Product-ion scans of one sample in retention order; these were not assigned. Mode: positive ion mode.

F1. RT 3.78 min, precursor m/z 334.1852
105.0335 : 272
149.0591 : 1000
150.0630 : 152

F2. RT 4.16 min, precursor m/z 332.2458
85.0290 : 193
105.0336 : 198
109.0641 : 40
144.1023 : 47
149.0600 : 1000
150.0631 : 114
332.2455 : 128

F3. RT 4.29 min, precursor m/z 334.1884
105.0335 : 306
131.0703 : 44
149.0595 : 1000
150.0635 : 154

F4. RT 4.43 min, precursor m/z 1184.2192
86.0973 : 304
104.0530 : 573
129.1026 : 389
173.0921 : 309
201.0869 : 758
217.0823 : 1000
235.0934 : 420
243.0804 : 545
261.0911 : 339
288.1195 : 216
306.1309 : 377
344.1284 : 296
348.1228 : 210
362.1404 : 311
459.1574 : 569
477.1673 : 767
590.2534 : 646
703.3372 : 246

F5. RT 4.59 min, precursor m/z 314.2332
85.0290 : 834
86.0328 : 79
97.0653 : 52
105.0336 : 432
109.0665 : 42
121.0649 : 93
123.0788 : 61
135.1180 : 53
144.1009 : 107
149.0594 : 1000
150.0616 : 92
153.0538 : 49
153.1260 : 52
165.0886 : 46
255.1579 : 77
314.2318 : 255

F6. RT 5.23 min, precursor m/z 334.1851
97.0645 : 102
105.0338 : 164
106.0382 : 44
123.0780 : 41
149.0584 : 1000
150.0624 : 125

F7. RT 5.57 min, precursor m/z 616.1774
123.0401 : 18
195.0897 : 36
237.1107 : 16
498.1484 : 19
540.0067 : 13
555.1716 : 24
557.1640 : 304
558.1667 : 124
559.1685 : 24
614.1817 : 57
616.1774 : 1000

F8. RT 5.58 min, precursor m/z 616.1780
123.0404 : 19
181.0830 : 13
195.0881 : 37
209.0794 : 14
498.1551 : 16
540.0062 : 15
555.1716 : 23
557.1647 : 320
558.1685 : 129
559.1660 : 29
614.1841 : 54
616.1773 : 1000

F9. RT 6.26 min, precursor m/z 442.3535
85.0291 : 722
109.1000 : 56
121.0620 : 56
123.0400 : 75
123.1164 : 39
137.0569 : 43
138.0637 : 64
144.1008 : 151
145.0479 : 153
165.0510 : 56
195.0858 : 154
204.1212 : 43
221.2254 : 57
235.1277 : 45
245.2270 : 44
255.1210 : 54
311.1473 : 61
442.3518 : 1000

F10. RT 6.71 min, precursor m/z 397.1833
85.0290 : 1000
123.0413 : 47
144.1012 : 169
195.0907 : 43
239.2375 : 53
341.2701 : 161

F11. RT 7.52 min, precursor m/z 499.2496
121.0618 : 67
123.0417 : 252
123.0786 : 181
138.0650 : 83
179.0688 : 85
181.0849 : 147
183.0580 : 71
195.0881 : 1000
196.0902 : 117
197.0750 : 69
209.0793 : 78
223.0942 : 104
237.1101 : 84
255.1245 : 72
293.1352 : 66
369.1841 : 98
497.2697 : 81
499.2459 : 84

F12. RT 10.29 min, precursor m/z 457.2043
123.0403 : 1000
137.0578 : 356
165.0505 : 219
181.0832 : 362
183.0607 : 411
193.0849 : 202
195.0864 : 744
197.0753 : 219
209.0775 : 215
223.0927 : 207
235.1267 : 210
251.1238 : 214
255.1192 : 518
267.1187 : 426
269.1330 : 277
325.1590 : 215
329.1534 : 211
455.2292 : 220

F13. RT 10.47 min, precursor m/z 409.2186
121.0627 : 554
123.0399 : 488
137.0578 : 638
179.0669 : 925
181.0805 : 709
193.0821 : 521
195.0895 : 614
221.1138 : 715
223.0946 : 1000
237.1068 : 593
249.1114 : 500
251.1239 : 542
277.1387 : 650
279.1607 : 494
349.1615 : 551
349.1956 : 698
407.2010 : 802
409.2177 : 757

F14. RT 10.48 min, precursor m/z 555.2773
123.0407 : 289
137.0583 : 144
138.0669 : 92
165.0510 : 88
177.0879 : 122
181.0823 : 299
193.0836 : 103
195.0872 : 1000
196.0907 : 125
197.0786 : 90
209.0779 : 134
211.0937 : 94
223.0932 : 122
237.1092 : 153
295.1146 : 96
295.1496 : 147
311.1450 : 118
313.1617 : 96

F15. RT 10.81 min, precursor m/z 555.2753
123.0410 : 846
137.0561 : 295
163.0728 : 183
179.0676 : 237
181.0834 : 644
193.0820 : 236
195.0882 : 1000
197.0788 : 366
209.0766 : 323
235.1298 : 206
237.1085 : 386
251.1235 : 221
253.1028 : 166
255.1164 : 190
279.1179 : 187
295.1508 : 255
311.1455 : 193
313.1574 : 230

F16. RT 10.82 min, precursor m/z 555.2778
123.0411 : 729
137.0569 : 205
138.0639 : 200
179.1050 : 262
181.0838 : 535
195.0881 : 1000
197.0770 : 331
209.0765 : 189
223.0926 : 218
237.1092 : 355
251.1222 : 228
253.1019 : 278
255.1212 : 320
293.1355 : 203
295.1149 : 192
295.1505 : 265
311.1435 : 259
553.2791 : 207

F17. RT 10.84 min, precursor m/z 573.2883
123.0408 : 1000
137.0559 : 498
181.0822 : 590
183.0619 : 284
193.0836 : 225
195.0902 : 487
197.0773 : 487
209.0755 : 300
221.1140 : 168
237.1071 : 425
251.1245 : 340
253.1044 : 247
253.1415 : 187
255.1185 : 471
269.1329 : 190
313.1601 : 197
329.1555 : 478
571.5028 : 377

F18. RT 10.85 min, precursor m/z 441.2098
121.0616 : 317
123.0416 : 1000
137.0566 : 365
177.0863 : 279
179.0668 : 246
179.1036 : 232
181.0836 : 608
183.0627 : 330
193.0827 : 382
195.0949 : 468
197.0774 : 264
209.0764 : 397
223.0922 : 234
237.1098 : 457
237.1460 : 408
251.1247 : 294
255.1185 : 474
439.2347 : 274

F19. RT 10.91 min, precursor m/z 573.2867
123.0410 : 1000
137.0561 : 664
181.0830 : 702
183.0634 : 317
193.0800 : 269
195.0928 : 834
197.0782 : 731
211.0932 : 289
223.0931 : 269
237.1088 : 444
253.1408 : 264
255.1190 : 811
295.1490 : 289
311.1458 : 409
313.1639 : 305
329.1581 : 561
571.3028 : 316
571.5076 : 430

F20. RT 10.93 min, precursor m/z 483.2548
121.0613 : 276
123.0412 : 1000
137.0552 : 386
177.0874 : 252
179.0659 : 274
179.1017 : 245
181.0826 : 703
195.0866 : 401
197.0787 : 239
209.0781 : 396
223.0937 : 302
237.1075 : 273
293.1346 : 367
293.1694 : 279
295.1501 : 358
353.1954 : 241
481.2397 : 325
483.2570 : 293

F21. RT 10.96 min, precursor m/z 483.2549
121.0612 : 245
123.0409 : 1000
137.0540 : 224
177.0869 : 267
181.0823 : 464
195.0936 : 505
197.0778 : 251
209.0772 : 413
223.0931 : 320
235.1297 : 190
237.1084 : 531
251.1273 : 186
253.1044 : 193
255.1192 : 322
267.1205 : 231
295.1512 : 249
481.2399 : 243
483.2575 : 260

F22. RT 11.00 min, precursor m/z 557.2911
123.0418 : 1000
137.0558 : 631
181.0836 : 729
183.0632 : 270
193.0824 : 389
195.0903 : 948
209.0783 : 281
223.0928 : 347
235.1314 : 251
237.1090 : 480
253.1053 : 301
253.1387 : 264
255.1187 : 489
283.1160 : 379
295.1514 : 431
313.1646 : 258
555.2791 : 286
557.2925 : 288

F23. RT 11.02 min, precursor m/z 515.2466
123.0412 : 1000
137.0563 : 393
181.0825 : 484
183.0632 : 211
193.0813 : 221
195.0943 : 522
197.0777 : 396
209.0757 : 251
211.0925 : 155
221.1134 : 158
223.0952 : 150
237.1087 : 365
237.1443 : 158
251.1245 : 226
255.1193 : 509
267.1214 : 314
269.1352 : 223
513.2715 : 208

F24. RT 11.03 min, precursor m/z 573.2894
123.0406 : 1000
137.0575 : 303
165.0526 : 215
181.0817 : 540
183.0600 : 247
195.0908 : 490
197.0785 : 325
209.0780 : 269
211.0951 : 297
237.1095 : 333
253.1019 : 209
253.1392 : 232
255.1192 : 457
267.1196 : 219
295.1518 : 212
329.1569 : 383
571.5080 : 280
573.2858 : 249

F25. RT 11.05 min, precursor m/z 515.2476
121.0616 : 220
123.0405 : 1000
137.0574 : 469
179.1025 : 247
181.0817 : 637
193.0812 : 309
195.0927 : 550
197.0782 : 414
209.0773 : 358
221.1152 : 186
223.0944 : 232
237.1087 : 491
251.1261 : 310
255.1207 : 308
267.1189 : 244
311.1434 : 219
513.2725 : 193
515.2488 : 227

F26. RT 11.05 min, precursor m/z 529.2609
121.0623 : 231
123.0410 : 1000
137.0564 : 512
179.0649 : 243
181.0822 : 444
193.0825 : 250
195.0939 : 519
197.0776 : 491
209.0763 : 468
211.0945 : 250
223.0928 : 421
237.1075 : 403
253.1023 : 282
255.1179 : 367
271.1132 : 236
283.1121 : 257
325.1595 : 234
329.1559 : 203

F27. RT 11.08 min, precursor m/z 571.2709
123.0410 : 1000
137.0572 : 635
179.0686 : 253
181.0822 : 753
193.0828 : 394
195.0911 : 648
197.0771 : 504
209.0781 : 468
221.1103 : 270
223.0947 : 396
237.1069 : 317
253.1023 : 238
255.1186 : 462
267.1180 : 356
311.1456 : 331
329.1570 : 329
569.2941 : 271
571.2720 : 267

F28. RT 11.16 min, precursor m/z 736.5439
74.0969 : 1000
75.1001 : 57
123.0414 : 151
137.0565 : 48
181.0824 : 75
183.0632 : 55
193.0821 : 53
195.0932 : 125
197.0769 : 88
223.0938 : 68
237.1080 : 110
255.1188 : 78
307.1487 : 50
329.1555 : 72
341.1574 : 64
385.1886 : 53
397.1810 : 52
415.1947 : 56

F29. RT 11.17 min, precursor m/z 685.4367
123.0410 : 18
137.0555 : 13
181.0820 : 11
193.0829 : 7
195.0931 : 7
197.0774 : 12
209.0800 : 8
221.1131 : 6
237.1089 : 8
251.1240 : 7
253.1041 : 8
255.1186 : 11
295.1496 : 8
329.1584 : 12
369.1910 : 7
385.1819 : 8
683.5934 : 10
685.4362 : 1000

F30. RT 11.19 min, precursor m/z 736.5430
74.0971 : 1000
75.1008 : 80
123.0414 : 145
137.0573 : 85
165.0496 : 47
181.0833 : 130
195.0942 : 120
197.0770 : 137
209.0781 : 61
211.0920 : 41
235.1267 : 46
237.1073 : 47
251.1249 : 43
255.1177 : 103
329.1573 : 82
387.1951 : 45

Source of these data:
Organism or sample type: Rattus sp.
MS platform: maXis
Preparation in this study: C18 reversed-phase UHPLC with Bruker maXis Impact, positive polarity LC-MS/MS.
Material: pelvic floor muscle
Extract: dilution 1X
Title: Rat Pelvic Floor Muscles Test Dataset Upload 2
Keywords: rat, pelvic floor muscles, pregnancy
Accession: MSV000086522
